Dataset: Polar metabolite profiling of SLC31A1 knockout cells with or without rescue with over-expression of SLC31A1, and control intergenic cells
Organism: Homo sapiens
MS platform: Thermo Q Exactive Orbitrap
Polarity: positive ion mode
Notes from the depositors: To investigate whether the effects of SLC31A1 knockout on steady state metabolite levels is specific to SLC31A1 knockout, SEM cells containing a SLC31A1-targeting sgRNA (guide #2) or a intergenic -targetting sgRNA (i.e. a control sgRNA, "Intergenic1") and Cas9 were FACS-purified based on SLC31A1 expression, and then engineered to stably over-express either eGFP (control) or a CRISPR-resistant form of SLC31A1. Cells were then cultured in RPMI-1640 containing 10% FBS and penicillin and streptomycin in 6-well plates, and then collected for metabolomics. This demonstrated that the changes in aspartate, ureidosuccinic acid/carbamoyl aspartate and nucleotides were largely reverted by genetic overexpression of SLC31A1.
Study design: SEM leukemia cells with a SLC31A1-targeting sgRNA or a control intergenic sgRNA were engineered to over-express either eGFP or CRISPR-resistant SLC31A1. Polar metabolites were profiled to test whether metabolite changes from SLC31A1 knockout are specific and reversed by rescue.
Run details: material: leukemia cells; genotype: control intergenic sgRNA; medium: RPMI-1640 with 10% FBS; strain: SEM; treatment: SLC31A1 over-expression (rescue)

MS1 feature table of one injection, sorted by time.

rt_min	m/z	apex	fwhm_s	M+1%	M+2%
6.00	237.182	7.6e5	38	-	-
6.00	71.060	6.3e5	57	-	-
6.00	179.112	5.4e5	37	-	-
6.00	85.055	4.4e5	22	-	-
6.02	109.076	3.5e6	19	-	-
6.02	152.118	3.5e6	19	10	-
6.02	114.103	3.4e6	21	-	-
6.02	125.107	2.9e6	13	-	-
6.02	288.192	2.5e6	11	11	-
6.02	168.113	2.3e6	13	-	-
6.02	156.113	2.1e6	13	-	-
6.02	270.091	1.6e6	13	-	-
6.02	177.114	1.5e6	37	-	-
6.02	254.096	1.4e6	11	-	-
6.02	231.098	1.4e6	16	-	-
6.02	168.069	1.2e6	16	-	-
6.02	195.124	1.2e6	19	-	-
6.02	208.119	1.2e6	21	-	-
6.02	144.077	1.1e6	21	-	-
6.02	156.150	1.1e6	16	-	-
6.02	162.076	1.1e6	16	-	-
6.02	235.166	1.1e6	13	-	-
6.02	164.093	9.7e5	49	-	-
6.02	191.129	9.0e5	19	-	-
6.02	185.140	8.8e5	19	-	-
6.02	141.102	8.8e5	11	-	-
6.02	233.151	8.3e5	22	-	-
6.02	164.118	8.3e5	13	-	-
6.02	166.134	8.0e5	19	-	-
6.02	135.067	7.7e5	38	-	-
6.02	244.191	7.6e5	25	-	-
6.02	183.088	7.4e5	51	-	-
6.02	195.161	7.4e5	13	-	-
6.02	187.071	7.0e5	25	-	-
6.02	152.034	6.9e5	153	-	-
6.02	154.061	6.7e5	16	-	-
6.02	189.114	6.5e5	27	-	-
6.02	209.140	6.4e5	19	-	-
6.02	168.077	6.4e5	13	-	-
6.02	112.076	6.1e5	21	-	-
6.02	121.076	6.1e5	19	-	-
6.02	185.103	6.0e5	37	-	-
6.02	224.151	5.8e5	38	-	-
6.02	788.617	5.6e5	21	-	-
6.02	171.088	5.6e5	21	-	-
6.02	218.140	5.5e5	21	-	-
6.02	195.077	5.4e5	13	-	-
6.02	127.123	5.4e5	16	-	-
6.02	173.165	5.2e5	32	-	-
6.02	226.107	5.0e5	24	-	-
6.02	217.082	4.9e5	19	-	-
6.02	205.108	4.9e5	29	-	-
6.02	183.161	4.9e5	17	-	-
6.02	196.043	4.7e5	11	-	-
6.02	236.114	4.6e5	11	-	-
6.02	180.150	4.4e5	40	-	-
6.02	182.140	4.4e5	19	-	-
6.02	151.087	4.3e5	33	-	-
6.02	219.098	4.3e5	21	-	-
6.02	180.088	4.3e5	30	-	-
6.02	205.145	4.2e5	19	-	-
6.02	210.172	4.2e5	53	-	-
6.02	646.024	4.1e5	17	-	-
6.02	216.124	4.1e5	73	-	-
6.02	178.134	4.0e5	14	-	-
6.02	159.113	4.0e5	57	-	-
6.02	237.146	3.9e5	27	-	-
6.02	82.048	3.7e5	29	-	-
6.02	211.155	3.6e5	38	-	-
6.02	135.092	3.4e5	16	-	-
6.02	187.144	3.4e5	11	-	-
6.02	233.114	3.4e5	83	-	-
6.02	223.155	3.3e5	21	-	-
6.02	146.129	3.3e5	33	-	-
6.02	212.114	3.2e5	19	-	-
6.02	184.145	3.2e5	21	-	-
6.02	226.166	3.2e5	19	-	-
6.05	150.103	3.6e6	19	-	-
6.05	140.118	3.5e6	19	9	-
6.05	115.087	3.5e6	17	-	-
6.05	139.098	3.0e6	49	-	-
6.05	127.087	2.7e6	11	-	-
6.05	155.093	2.7e6	34	-	-
6.05	87.055	2.6e6	27	-	-
6.05	169.108	2.6e6	21	-	-
6.05	154.134	2.6e6	19	-	-
6.05	74.097	2.5e6	6	-	-
6.05	144.113	2.2e6	19	-	-
6.05	100.087	2.1e6	14	-	-
6.05	180.124	2.1e6	19	-	-
6.05	183.124	2.0e6	19	-	-
6.05	101.107	2.0e6	32	-	-
6.05	179.129	1.9e6	19	-	-
6.05	204.171	1.7e6	10	-	-
6.05	181.108	1.7e6	37	-	-
6.05	170.129	1.6e6	11	-	-
6.05	196.156	1.6e6	19	-	-
6.05	142.134	1.4e6	19	-	-
6.05	118.090	1.3e6	8	-	-
6.05	206.140	1.3e6	25	-	-
